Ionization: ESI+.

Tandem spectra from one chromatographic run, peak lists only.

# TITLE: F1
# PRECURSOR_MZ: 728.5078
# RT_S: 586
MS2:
    725.814  100%
    726.150  51%
    496.329  46%
    725.484  36%
    687.127  33%
    569.374  33%
    726.486  32%
    186.126  29%
    438.287  29%
    247.827  27%
    395.248  27%
    447.286  27%
    726.830  26%
    380.245  25%
    267.177  24%
    561.353  24%
    467.302  23%
    726.981  23%

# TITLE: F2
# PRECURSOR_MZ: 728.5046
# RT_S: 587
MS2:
    725.477  100%
    725.816  76%
    726.483  55%
    726.152  43%
    115.073  40%
    438.285  38%
    233.173  36%
    335.216  36%
    724.808  34%
    726.003  34%
    419.261  34%
    247.832  33%
    305.874  32%
    389.249  32%
    447.284  32%
    380.248  31%
    569.874  31%
    117.091  30%

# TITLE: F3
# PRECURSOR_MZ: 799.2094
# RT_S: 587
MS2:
    799.208  100%
    797.556  22%
    797.289  19%
    795.199  18%
    796.552  17%
    797.045  13%
    795.548  12%
    795.869  11%
    750.174  11%
    794.880  10%
    796.201  10%
    687.133  10%
    87.043  8%
    797.211  8%
    735.844  8%
    117.089  8%
    794.530  7%
    796.077  6%

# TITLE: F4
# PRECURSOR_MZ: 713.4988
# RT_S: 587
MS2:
    711.145  100%
    711.478  67%
    711.821  35%
    710.804  31%
    81.031  27%
    99.079  27%
    710.495  23%
    247.829  22%
    115.074  19%
    186.123  18%
    686.808  16%
    340.231  15%
    677.449  15%
    117.091  15%
    175.132  15%
    687.483  14%
    663.116  14%
    711.210  14%

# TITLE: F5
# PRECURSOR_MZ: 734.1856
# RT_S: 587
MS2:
    730.823  100%
    731.497  64%
    731.160  54%
    730.495  39%
    731.831  39%
    734.188  24%
    244.164  20%
    561.360  17%
    447.298  16%
    186.126  15%
    101.095  14%
    730.154  13%
    732.023  12%
    166.126  12%
    679.456  12%
    716.491  12%
    732.515  12%
    325.227  12%

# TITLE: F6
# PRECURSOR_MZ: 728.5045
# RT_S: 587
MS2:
    725.485  100%
    725.818  87%
    117.093  55%
    726.483  53%
    175.134  45%
    99.080  43%
    87.042  32%
    524.338  32%
    101.094  31%
    482.315  30%
    725.139  30%
    402.255  29%
    726.147  29%
    409.274  29%
    453.291  28%
    447.297  28%
    685.439  27%
    467.304  26%

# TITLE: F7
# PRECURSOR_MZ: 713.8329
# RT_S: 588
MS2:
    711.141  100%
    711.481  95%
    710.807  93%
    117.089  82%
    711.810  52%
    267.177  33%
    710.974  33%
    215.148  27%
    228.817  27%
    247.833  27%
    157.120  25%
    108.084  23%
    460.301  23%
    101.095  23%
    466.297  22%
    583.888  22%
    458.829  22%
    621.414  21%

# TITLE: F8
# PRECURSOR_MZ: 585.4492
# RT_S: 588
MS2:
    585.450  100%
    247.831  12%
    529.387  11%
    583.032  7%
    204.887  7%
    313.704  7%
    187.116  6%
    174.098  5%
    99.080  5%
    191.900  5%
    365.243  5%
    565.717  5%
    181.084  5%
    222.154  5%
    195.151  5%
    306.824  5%
    389.257  5%
    435.780  5%

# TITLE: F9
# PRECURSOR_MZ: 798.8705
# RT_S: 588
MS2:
    798.873  100%
    794.871  24%
    795.204  22%
    795.537  17%
    794.546  12%
    797.049  12%
    797.228  11%
    750.526  11%
    795.865  10%
    796.800  9%
    735.488  7%
    687.473  7%
    779.870  7%
    562.368  7%
    175.126  7%
    687.129  7%
    687.171  6%
    796.873  6%

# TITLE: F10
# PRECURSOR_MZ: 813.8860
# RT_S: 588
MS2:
    813.880  100%
    809.877  15%
    175.132  10%
    812.223  10%
    811.893  10%
    811.122  8%
    613.415  8%
    764.855  8%
    755.834  7%
    702.150  7%
    811.057  7%
    811.583  7%
    115.077  7%
    554.361  7%
    506.952  6%
    755.512  6%
    197.078  6%
    233.174  6%

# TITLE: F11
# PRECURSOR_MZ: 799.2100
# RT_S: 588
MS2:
    799.206  100%
    797.551  13%
    796.547  8%
    795.194  7%
    797.230  7%
    795.539  7%
    117.090  7%
    750.508  7%
    796.807  6%
    686.803  6%
    797.308  5%
    115.074  4%
    796.200  4%
    687.133  4%
    635.404  4%
    795.872  4%
    621.411  4%
    739.486  4%

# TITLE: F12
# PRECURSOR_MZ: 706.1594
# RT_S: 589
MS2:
    702.482  100%
    702.817  56%
    702.145  53%
    687.133  24%
    703.143  22%
    686.798  13%
    701.818  12%
    703.498  11%
    687.468  10%
    175.132  7%
    447.292  7%
    166.128  7%
    687.805  6%
    688.126  6%
    680.457  5%
    703.849  5%
    99.081  5%
    661.451  5%

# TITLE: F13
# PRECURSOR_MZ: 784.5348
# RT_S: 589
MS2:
    784.530  100%
    780.537  31%
    780.868  13%
    782.536  10%
    782.889  8%
    735.833  7%
    736.156  7%
    782.029  6%
    389.276  6%
    721.164  6%
    115.074  6%
    730.480  5%
    730.839  5%
    489.812  5%
    781.012  5%
    782.607  5%
    780.205  5%
    325.878  5%

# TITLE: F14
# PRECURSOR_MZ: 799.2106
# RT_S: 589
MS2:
    799.207  100%
    797.549  15%
    796.540  11%
    795.533  9%
    795.210  8%
    797.049  7%
    735.511  6%
    780.537  6%
    796.793  6%
    721.825  5%
    745.153  5%
    750.174  4%
    797.488  4%
    603.097  4%
    664.449  4%
    745.508  4%
    744.480  4%
    117.086  4%

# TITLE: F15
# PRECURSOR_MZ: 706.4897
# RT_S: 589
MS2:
    706.481  100%
    702.816  37%
    686.802  37%
    687.132  33%
    702.482  27%
    702.147  16%
    215.154  14%
    703.156  14%
    687.464  13%
    175.129  11%
    298.875  11%
    87.044  10%
    117.090  10%
    704.149  10%
    704.810  10%
    351.234  10%
    703.499  10%
    108.086  9%

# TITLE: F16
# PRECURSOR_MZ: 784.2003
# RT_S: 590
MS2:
    784.197  100%
    780.195  63%
    780.532  32%
    779.861  18%
    780.865  16%
    781.197  11%
    782.529  10%
    781.929  7%
    736.177  6%
    387.232  6%
    779.716  5%
    117.094  5%
    277.166  5%
    687.833  5%
    782.268  5%
    175.130  5%
    719.982  4%
    115.076  4%

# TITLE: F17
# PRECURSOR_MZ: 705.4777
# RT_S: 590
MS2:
    702.145  100%
    701.810  93%
    702.479  33%
    701.474  19%
    705.477  16%
    702.818  10%
    686.802  9%
    703.154  8%
    687.144  7%
    703.479  5%
    447.293  4%

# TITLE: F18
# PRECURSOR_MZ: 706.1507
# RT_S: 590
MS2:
    706.147  100%
    702.482  96%
    702.814  34%
    702.148  25%
    703.145  18%
    117.090  16%
    687.132  15%
    686.806  14%
    115.073  8%
    157.120  8%
    704.016  8%
    701.814  8%
    505.338  7%
    687.809  7%
    175.129  7%
    108.086  6%
    563.374  6%
    389.262  6%

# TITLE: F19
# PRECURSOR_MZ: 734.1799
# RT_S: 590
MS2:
    730.825  100%
    731.157  72%
    730.490  69%
    731.496  54%
    99.078  26%
    117.089  25%
    87.042  25%
    197.116  20%
    621.433  20%
    730.159  20%
    679.459  20%
    680.464  19%
    273.180  17%
    723.476  16%
    732.191  15%
    447.290  15%
    730.991  15%
    115.069  14%

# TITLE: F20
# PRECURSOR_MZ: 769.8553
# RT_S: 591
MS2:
    769.852  100%
    765.859  31%
    750.167  18%
    766.185  14%
    766.518  13%
    750.513  12%
    736.168  10%
    768.177  10%
    765.530  10%
    750.853  9%
    101.095  8%
    767.191  8%
    209.122  8%
    233.176  8%
    735.504  8%
    716.147  8%
    751.185  8%
    766.877  8%

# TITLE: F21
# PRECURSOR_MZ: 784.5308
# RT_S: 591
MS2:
    784.529  100%
    782.878  14%
    782.536  8%
    780.526  8%
    780.849  7%
    267.174  7%
    446.291  5%
    764.509  5%
    782.798  5%
    133.083  4%
    331.210  4%
    99.080  4%
    782.589  4%
    782.220  4%
    782.294  4%
    115.075  4%
    117.089  4%
    705.815  4%

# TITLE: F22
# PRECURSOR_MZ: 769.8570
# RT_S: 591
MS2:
    769.857  100%
    765.859  21%
    766.189  14%
    767.873  12%
    766.515  9%
    768.209  8%
    409.261  7%
    179.116  7%
    491.306  7%
    115.075  7%
    768.314  6%
    749.856  6%
    767.584  6%
    768.040  6%
    175.132  5%
    765.527  5%
    750.499  5%
    133.087  5%

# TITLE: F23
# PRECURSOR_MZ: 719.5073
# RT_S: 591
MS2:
    716.489  100%
    716.154  60%
    716.818  51%
    447.291  38%
    719.499  32%
    389.249  29%
    505.336  27%
    717.980  26%
    233.176  24%
    87.043  22%
    717.148  21%
    157.120  19%
    717.830  19%
    371.239  19%
    273.188  19%
    175.130  18%
    715.501  17%
    375.233  17%

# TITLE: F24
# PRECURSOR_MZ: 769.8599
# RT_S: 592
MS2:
    769.859  100%
    765.856  18%
    765.517  8%
    721.163  7%
    767.864  7%
    766.195  7%
    117.089  5%
    768.210  5%
    302.210  5%
    233.171  5%
    768.043  5%
    768.164  4%
    750.168  4%
    766.529  4%
    750.490  4%
    273.187  4%
    313.199  3%
    766.497  3%

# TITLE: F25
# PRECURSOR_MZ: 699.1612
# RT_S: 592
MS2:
    696.464  100%
    696.804  86%
    696.137  64%
    697.128  38%
    267.176  35%
    233.177  29%
    697.474  29%
    553.368  27%
    175.132  26%
    99.081  25%
    679.452  25%
    115.076  24%
    447.294  24%
    247.155  23%
    695.476  22%
    524.343  21%
    696.948  21%
    363.907  20%

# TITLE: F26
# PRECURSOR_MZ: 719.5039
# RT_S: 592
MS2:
    716.148  100%
    717.142  83%
    117.089  70%
    716.824  68%
    716.493  67%
    621.416  48%
    717.816  37%
    719.505  34%
    563.371  33%
    108.085  33%
    717.491  32%
    101.091  26%
    447.291  24%
    99.078  23%
    273.181  23%
    389.252  23%
    402.258  23%
    175.131  22%

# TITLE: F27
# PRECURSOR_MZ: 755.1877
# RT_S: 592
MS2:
    755.182  100%
    751.177  61%
    751.520  55%
    735.830  23%
    751.853  20%
    702.143  15%
    735.488  14%
    175.131  13%
    701.797  13%
    753.506  12%
    359.245  11%
    701.475  11%
    752.538  9%
    467.296  9%
    703.975  8%
    753.059  8%
    273.188  8%
    389.246  7%

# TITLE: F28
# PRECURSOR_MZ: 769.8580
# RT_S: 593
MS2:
    769.858  100%
    765.856  14%
    766.182  11%
    766.524  10%
    716.824  6%
    768.212  5%
    186.126  5%
    737.502  5%
    767.522  4%
    720.825  4%
    767.864  4%
    117.090  4%
    195.152  4%
    233.177  4%
    115.073  3%
    720.491  3%
    766.241  3%
    99.080  3%

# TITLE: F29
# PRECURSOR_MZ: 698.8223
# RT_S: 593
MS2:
    696.468  100%
    696.135  65%
    696.798  45%
    117.090  32%
    697.128  27%
    157.104  21%
    696.967  20%
    696.706  17%
    695.475  16%
    438.287  16%
    697.198  16%
    157.124  16%
    408.260  15%
    247.829  15%
    99.081  14%
    437.282  14%
    409.758  13%
    409.271  13%

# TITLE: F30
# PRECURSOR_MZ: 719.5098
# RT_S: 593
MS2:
    716.486  100%
    719.507  62%
    716.149  60%
    716.816  58%
    717.479  52%
    717.154  45%
    233.176  34%
    273.185  34%
    621.435  33%
    563.373  32%
    215.146  30%
    375.243  29%
    117.090  28%
    101.094  27%
    447.296  26%
    717.731  26%
    87.047  25%
    186.126  25%

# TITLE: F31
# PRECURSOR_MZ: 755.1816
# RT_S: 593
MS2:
    755.183  100%
    751.180  42%
    751.512  38%
    735.496  18%
    751.852  18%
    701.815  12%
    753.513  12%
    736.166  11%
    702.152  11%
    752.519  10%
    735.830  10%
    737.500  9%
    721.483  8%
    753.024  7%
    301.215  7%
    753.187  7%
    752.186  7%
    177.114  7%

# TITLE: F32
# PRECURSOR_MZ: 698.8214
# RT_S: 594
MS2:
    696.464  100%
    696.132  82%
    696.801  49%
    117.092  47%
    247.830  34%
    244.166  31%
    697.139  31%
    247.154  27%
    175.131  26%
    524.343  26%
    215.144  25%
    505.329  25%
    696.704  25%
    467.810  25%
    438.287  24%
    115.074  22%
    695.467  22%
    137.105  21%

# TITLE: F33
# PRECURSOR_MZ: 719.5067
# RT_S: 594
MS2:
    716.816  100%
    716.493  65%
    716.153  63%
    719.502  59%
    505.348  58%
    447.291  53%
    175.133  45%
    717.736  44%
    717.499  38%
    717.151  35%
    445.296  33%
    467.307  31%
    108.086  29%
    610.406  27%
    679.468  26%
    680.472  26%
    191.136  25%
    717.016  25%

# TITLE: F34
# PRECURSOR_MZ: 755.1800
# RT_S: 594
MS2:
    755.183  100%
    751.177  35%
    751.519  18%
    735.496  12%
    702.151  9%
    750.833  9%
    753.508  8%
    735.836  8%
    736.516  7%
    701.474  7%
    751.839  7%
    752.185  7%
    752.539  7%
    503.314  5%
    721.501  5%
    345.188  5%
    751.418  5%
    244.164  5%

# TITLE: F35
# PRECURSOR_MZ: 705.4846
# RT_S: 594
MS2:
    701.814  100%
    705.479  81%
    702.147  68%
    702.483  51%
    702.818  20%
    701.475  12%
    166.126  10%
    117.093  9%
    687.475  8%
    175.131  8%
    447.288  8%
    244.159  8%
    215.151  7%
    679.460  7%
    686.807  7%
    563.384  7%
    389.249  6%
    505.332  6%

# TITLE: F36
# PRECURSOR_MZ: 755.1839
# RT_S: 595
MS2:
    755.179  100%
    751.180  32%
    751.509  19%
    117.090  15%
    753.523  14%
    735.842  11%
    701.808  9%
    753.187  9%
    735.495  7%
    750.431  7%
    736.165  7%
    752.533  6%
    321.215  6%
    702.142  6%
    752.170  6%
    669.419  6%
    525.347  5%
    750.841  5%

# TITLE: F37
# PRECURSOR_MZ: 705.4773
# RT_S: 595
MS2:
    705.476  100%
    701.812  78%
    702.144  59%
    702.483  31%
    701.479  16%
    175.132  13%
    389.252  12%
    496.324  12%
    621.410  11%
    686.809  11%
    687.806  10%
    215.160  10%
    687.129  10%
    702.193  10%
    679.459  9%
    703.474  9%
    702.811  9%
    117.090  8%

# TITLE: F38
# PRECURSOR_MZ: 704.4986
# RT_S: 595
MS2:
    701.808  100%
    701.477  59%
    702.146  40%
    702.479  25%
    704.500  14%
    233.175  11%
    215.146  9%
    496.331  8%
    360.246  8%
    166.125  8%
    679.455  8%
    447.290  8%
    273.186  6%
    467.305  6%
    487.327  6%
    700.720  6%
    117.091  6%
    702.815  6%

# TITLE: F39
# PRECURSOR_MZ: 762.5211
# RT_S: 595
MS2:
    706.476  100%
    759.843  65%
    706.144  50%
    706.809  45%
    760.182  39%
    705.801  33%
    705.477  30%
    759.519  28%
    157.119  26%
    760.851  26%
    707.484  20%
    267.173  19%
    547.352  19%
    540.353  17%
    760.534  15%
    533.349  15%
    273.188  14%
    707.157  13%

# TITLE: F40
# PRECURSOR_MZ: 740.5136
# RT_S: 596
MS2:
    740.503  100%
    736.839  66%
    736.501  49%
    687.464  32%
    737.164  31%
    720.823  29%
    99.080  19%
    175.133  17%
    721.162  15%
    737.474  14%
    687.139  14%
    738.846  13%
    738.174  12%
    735.833  12%
    737.515  12%
    269.851  11%
    686.794  11%
    87.043  10%

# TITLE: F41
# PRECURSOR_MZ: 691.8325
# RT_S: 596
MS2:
    688.137  100%
    117.089  41%
    688.482  40%
    101.096  24%
    689.708  23%
    215.164  21%
    345.229  21%
    679.489  19%
    689.202  19%
    87.046  19%
    139.073  19%
    643.392  18%
    689.464  18%
    438.786  17%
    689.003  17%
    447.301  17%
    687.809  17%
    460.295  16%

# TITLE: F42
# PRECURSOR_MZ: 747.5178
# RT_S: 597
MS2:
    745.507  100%
    745.165  64%
    745.835  56%
    744.835  52%
    721.499  30%
    201.131  29%
    687.123  29%
    721.171  29%
    747.515  28%
    305.869  24%
    108.084  22%
    706.146  22%
    389.252  20%
    247.831  19%
    395.247  18%
    175.132  18%
    687.797  16%
    688.141  16%

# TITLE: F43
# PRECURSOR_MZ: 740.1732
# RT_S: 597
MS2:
    736.505  100%
    740.175  83%
    736.168  67%
    736.833  36%
    735.834  25%
    737.177  17%
    687.471  14%
    721.153  14%
    687.132  14%
    686.800  13%
    737.505  11%
    720.821  9%
    738.513  9%
    281.849  8%
    721.510  7%
    166.128  7%
    679.461  7%
    721.833  7%

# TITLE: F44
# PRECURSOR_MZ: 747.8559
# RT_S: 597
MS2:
    745.171  100%
    745.504  88%
    721.493  48%
    746.169  42%
    431.280  37%
    721.160  34%
    745.832  33%
    453.287  31%
    744.510  30%
    744.826  27%
    380.249  24%
    117.091  23%
    611.416  22%
    744.254  22%
    706.469  21%
    691.480  20%
    373.746  20%
    383.263  20%

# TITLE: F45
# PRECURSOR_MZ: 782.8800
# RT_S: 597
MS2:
    779.529  100%
    779.187  81%
    778.847  63%
    780.188  50%
    779.852  39%
    706.481  29%
    175.132  26%
    779.386  26%
    518.340  23%
    751.174  21%
    115.076  21%
    780.531  21%
    735.491  19%
    81.031  18%
    782.873  18%
    505.332  17%
    726.136  17%
    773.804  16%

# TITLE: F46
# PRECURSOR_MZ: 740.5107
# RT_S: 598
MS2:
    740.502  100%
    736.834  28%
    736.499  28%
    737.166  22%
    720.836  15%
    686.800  13%
    721.156  13%
    738.842  11%
    687.136  9%
    738.527  9%
    737.510  9%
    739.002  9%
    233.175  8%
    736.167  8%
    619.402  7%
    87.045  7%
    137.104  7%
    737.829  7%

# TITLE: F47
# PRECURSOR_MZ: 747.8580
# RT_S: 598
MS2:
    744.832  100%
    745.161  90%
    721.494  54%
    721.823  51%
    745.837  50%
    745.491  41%
    117.091  36%
    87.046  34%
    373.232  27%
    554.868  23%
    612.913  23%
    453.296  22%
    743.988  22%
    118.095  20%
    744.247  20%
    101.058  20%
    380.751  20%
    562.366  20%

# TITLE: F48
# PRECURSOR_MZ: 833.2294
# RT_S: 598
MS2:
    833.231  100%
    829.562  71%
    173.080  54%
    721.173  25%
    721.494  21%
    828.894  20%
    780.191  18%
    754.834  16%
    736.164  16%
    831.220  16%
    829.217  12%
    720.820  12%
    612.412  12%
    831.052  12%
    350.895  11%
    830.572  11%
    215.147  11%
    830.078  11%

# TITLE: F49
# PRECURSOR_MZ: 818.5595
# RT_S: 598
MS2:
    818.556  100%
    814.555  58%
    814.212  31%
    814.896  23%
    706.155  22%
    117.091  17%
    816.078  15%
    815.218  12%
    267.178  10%
    706.487  10%
    706.821  10%
    736.493  10%
    525.834  9%
    705.823  9%
    215.156  8%
    719.448  8%
    101.098  8%
    451.794  8%

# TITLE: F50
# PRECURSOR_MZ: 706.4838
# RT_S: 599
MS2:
    706.483  100%
    704.495  3%
    704.824  3%
    117.090  2%
    175.131  1%
    467.309  1%
    99.081  1%
    186.126  1%
    325.216  1%
    703.487  1%
    215.144  1%
    621.418  1%
    233.173  1%
    447.296  1%
    563.376  1%
    273.188  1%
    505.339  1%
    703.987  1%

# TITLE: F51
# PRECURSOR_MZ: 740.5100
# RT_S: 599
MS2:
    740.508  100%
    736.499  21%
    687.141  21%
    736.169  19%
    175.131  18%
    720.820  16%
    736.844  15%
    721.166  14%
    737.502  9%
    99.079  8%
    736.978  8%
    663.432  7%
    707.146  7%
    738.870  7%
    563.376  6%
    738.497  6%
    721.489  6%
    253.157  6%

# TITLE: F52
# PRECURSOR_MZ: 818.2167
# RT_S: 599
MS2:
    818.220  100%
    814.223  61%
    814.551  38%
    816.568  21%
    813.894  20%
    815.213  19%
    525.354  14%
    706.479  13%
    706.838  12%
    799.209  11%
    815.559  10%
    101.060  8%
    583.392  8%
    622.428  8%
    621.354  8%
    776.269  8%
    812.028  8%
    474.321  7%

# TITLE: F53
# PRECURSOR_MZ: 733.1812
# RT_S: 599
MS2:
    730.492  100%
    730.826  85%
    731.164  52%
    730.152  44%
    706.817  26%
    115.074  24%
    215.149  19%
    467.796  18%
    447.298  17%
    731.495  17%
    243.156  16%
    707.497  15%
    720.491  15%
    730.050  15%
    438.784  15%
    267.178  14%
    731.451  13%
    466.805  13%

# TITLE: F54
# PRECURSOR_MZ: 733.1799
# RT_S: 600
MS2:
    730.491  100%
    730.822  93%
    730.156  80%
    706.815  45%
    731.494  42%
    731.522  34%
    447.288  34%
    505.339  24%
    117.089  23%
    706.483  23%
    273.196  22%
    437.284  22%
    247.823  18%
    621.423  18%
    339.896  16%
    380.239  16%
    227.816  15%
    277.182  15%

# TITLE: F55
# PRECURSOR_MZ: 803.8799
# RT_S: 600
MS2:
    803.881  100%
    799.879  96%
    800.217  41%
    799.547  32%
    750.179  30%
    800.549  29%
    802.235  22%
    186.129  16%
    707.154  15%
    754.844  15%
    801.193  15%
    750.510  15%
    749.832  14%
    518.371  13%
    802.194  13%
    487.319  12%
    784.531  12%
    800.058  11%

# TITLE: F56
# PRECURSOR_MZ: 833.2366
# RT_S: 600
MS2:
    833.232  100%
    173.079  44%
    831.567  18%
    829.563  16%
    784.526  14%
    831.256  12%
    174.077  9%
    829.084  9%
    115.074  8%
    175.132  8%
    831.040  8%
    829.265  7%
    830.562  7%
    830.238  7%
    787.528  7%
    700.519  6%
    720.838  6%
    830.064  6%

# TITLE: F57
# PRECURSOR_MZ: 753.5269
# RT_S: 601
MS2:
    750.170  100%
    750.506  91%
    749.839  39%
    753.526  37%
    750.837  33%
    751.171  29%
    175.133  25%
    724.819  16%
    706.155  13%
    564.385  11%
    706.485  10%
    656.439  10%
    605.401  10%
    679.465  10%
    325.219  9%
    525.871  9%
    506.330  9%
    373.219  9%

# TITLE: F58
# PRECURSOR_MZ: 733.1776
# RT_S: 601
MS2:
    730.158  100%
    731.157  75%
    730.819  70%
    730.485  55%
    707.160  48%
    99.080  36%
    731.497  36%
    438.284  29%
    689.210  29%
    380.255  25%
    729.496  24%
    576.887  23%
    409.260  21%
    619.401  21%
    706.812  21%
    662.461  20%
    447.295  19%
    707.477  19%

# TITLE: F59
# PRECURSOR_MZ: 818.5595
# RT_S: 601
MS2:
    818.549  100%
    814.560  26%
    814.222  20%
    816.887  20%
    706.475  19%
    815.545  15%
    799.201  13%
    721.170  12%
    814.878  11%
    686.439  11%
    385.022  10%
    380.242  9%
    175.135  9%
    721.491  9%
    815.221  9%
    685.423  9%
    665.456  8%
    101.098  8%

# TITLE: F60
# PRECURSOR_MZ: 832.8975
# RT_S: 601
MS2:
    832.897  100%
    173.077  98%
    828.886  21%
    828.575  18%
    831.089  14%
    829.897  13%
    784.186  12%
    829.576  12%
    720.830  10%
    828.719  9%
    774.841  9%
    796.553  9%
    829.247  9%
    755.198  9%
    813.554  9%
    301.209  8%
    831.247  8%
    115.076  8%

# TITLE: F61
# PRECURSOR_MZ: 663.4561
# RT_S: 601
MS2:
    495.266  100%
    663.458  98%
    607.392  59%
    551.334  53%
    327.076  44%
    439.206  37%
    496.274  35%
    552.340  32%
    608.391  25%
    383.140  23%
    251.045  15%
    440.203  15%
    497.275  13%
    553.337  9%
    267.116  8%
    328.086  7%
    172.110  7%
    451.274  7%

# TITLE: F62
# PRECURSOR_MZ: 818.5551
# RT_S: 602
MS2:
    818.552  100%
    816.572  12%
    814.209  12%
    706.475  11%
    814.552  10%
    769.525  8%
    815.887  7%
    685.440  7%
    814.897  7%
    706.153  7%
    755.507  7%
    554.356  6%
    740.493  6%
    815.313  6%
    468.308  6%
    342.916  5%
    721.459  5%
    815.055  5%

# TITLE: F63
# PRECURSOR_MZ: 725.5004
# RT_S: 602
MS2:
    685.436  100%
    686.439  38%
    721.828  26%
    722.163  22%
    721.492  17%
    663.457  12%
    725.498  11%
    687.445  9%
    495.266  7%
    607.390  5%
    723.500  5%
    722.487  4%
    706.807  4%
    439.204  4%
    706.478  4%
    721.155  4%
    706.142  4%
    551.336  3%

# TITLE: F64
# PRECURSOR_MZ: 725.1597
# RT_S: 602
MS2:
    685.435  100%
    721.494  62%
    686.440  45%
    721.828  39%
    721.160  28%
    722.160  16%
    725.159  13%
    663.458  10%
    722.492  8%
    687.442  7%
    551.331  6%
    706.490  6%
    607.389  5%
    495.266  5%
    383.139  4%
    664.459  4%
    496.267  4%
    720.822  3%

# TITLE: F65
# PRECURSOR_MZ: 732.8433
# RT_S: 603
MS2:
    706.479  100%
    730.826  86%
    730.140  77%
    730.498  58%
    729.494  45%
    688.444  42%
    325.218  41%
    707.143  40%
    467.314  38%
    467.814  34%
    731.001  32%
    117.088  31%
    706.823  31%
    496.338  31%
    87.045  30%
    729.817  28%
    731.155  28%
    101.099  26%

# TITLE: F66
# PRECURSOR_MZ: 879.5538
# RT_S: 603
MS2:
    217.104  100%
    877.608  11%
    876.921  8%
    877.268  8%
    218.113  7%
    769.865  6%
    875.935  4%
    876.841  4%
    803.539  3%
    877.128  3%
    706.829  3%
    706.148  3%
    876.587  3%
    799.880  3%

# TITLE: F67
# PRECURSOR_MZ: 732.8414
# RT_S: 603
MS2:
    730.829  100%
    730.489  77%
    706.481  60%
    117.089  56%
    706.812  48%
    731.154  42%
    99.080  41%
    157.110  35%
    730.157  34%
    706.144  33%
    389.246  29%
    707.153  29%
    267.175  27%
    375.241  24%
    505.342  23%
    371.247  23%
    525.347  22%
    409.770  21%

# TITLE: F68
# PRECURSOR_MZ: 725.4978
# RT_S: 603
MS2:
    685.435  100%
    721.825  36%
    686.441  35%
    725.495  21%
    721.494  15%
    722.160  11%
    706.486  9%
    722.500  9%
    687.450  7%
    663.457  7%
    495.268  6%
    551.324  6%
    706.153  6%
    706.816  5%
    664.457  5%
    439.199  4%
    87.044  4%
    608.379  4%

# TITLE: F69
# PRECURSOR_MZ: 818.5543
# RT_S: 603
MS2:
    818.554  100%
    816.899  9%
    379.254  5%
    814.547  5%
    816.074  5%
    157.123  5%
    804.960  5%
    814.881  4%
    816.961  4%
    132.987  4%
    221.856  4%
    175.131  4%
    525.346  4%
    273.201  4%
    799.199  4%
    815.250  4%
    741.826  4%
    815.920  4%

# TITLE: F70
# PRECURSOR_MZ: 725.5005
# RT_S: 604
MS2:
    685.432  100%
    686.440  50%
    725.500  39%
    721.493  32%
    721.823  26%
    722.160  20%
    722.493  9%
    663.449  7%
    551.327  7%
    664.454  6%
    439.207  6%
    687.438  6%
    706.483  6%
    722.826  5%
    723.504  5%
    706.143  5%
    722.227  4%
    117.093  4%

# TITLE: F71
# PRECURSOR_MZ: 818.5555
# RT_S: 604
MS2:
    818.552  100%
    685.434  11%
    814.555  11%
    814.225  9%
    769.514  9%
    799.885  7%
    769.863  7%
    816.554  7%
    740.176  6%
    389.262  6%
    816.064  6%
    336.225  6%
    816.921  6%
    563.377  6%
    525.344  6%
    814.898  5%
    716.019  5%
    345.901  5%

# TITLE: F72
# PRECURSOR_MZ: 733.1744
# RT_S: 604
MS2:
    730.165  100%
    730.485  84%
    730.818  79%
    99.080  53%
    431.277  53%
    359.240  51%
    281.852  46%
    730.538  45%
    663.441  45%
    117.091  44%
    731.526  44%
    489.322  42%
    157.127  42%
    306.208  41%
    706.813  40%
    706.492  39%
    81.031  38%
    447.290  38%

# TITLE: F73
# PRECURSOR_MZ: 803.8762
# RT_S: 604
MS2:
    803.877  100%
    784.526  18%
    799.870  17%
    802.220  15%
    801.892  15%
    799.538  14%
    800.210  10%
    562.375  8%
    800.078  7%
    379.257  7%
    686.467  7%
    801.569  7%
    755.167  6%
    453.293  6%
    350.225  6%
    387.231  6%
    779.544  6%
    354.225  5%

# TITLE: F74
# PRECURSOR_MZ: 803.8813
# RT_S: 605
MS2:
    803.879  100%
    800.212  18%
    799.875  16%
    784.532  9%
    802.222  9%
    800.051  8%
    725.514  6%
    801.889  5%
    802.050  5%
    799.531  5%
    799.217  5%
    213.108  4%
    389.155  4%
    706.816  4%
    800.530  4%
    749.545  4%
    387.240  4%
    409.285  4%
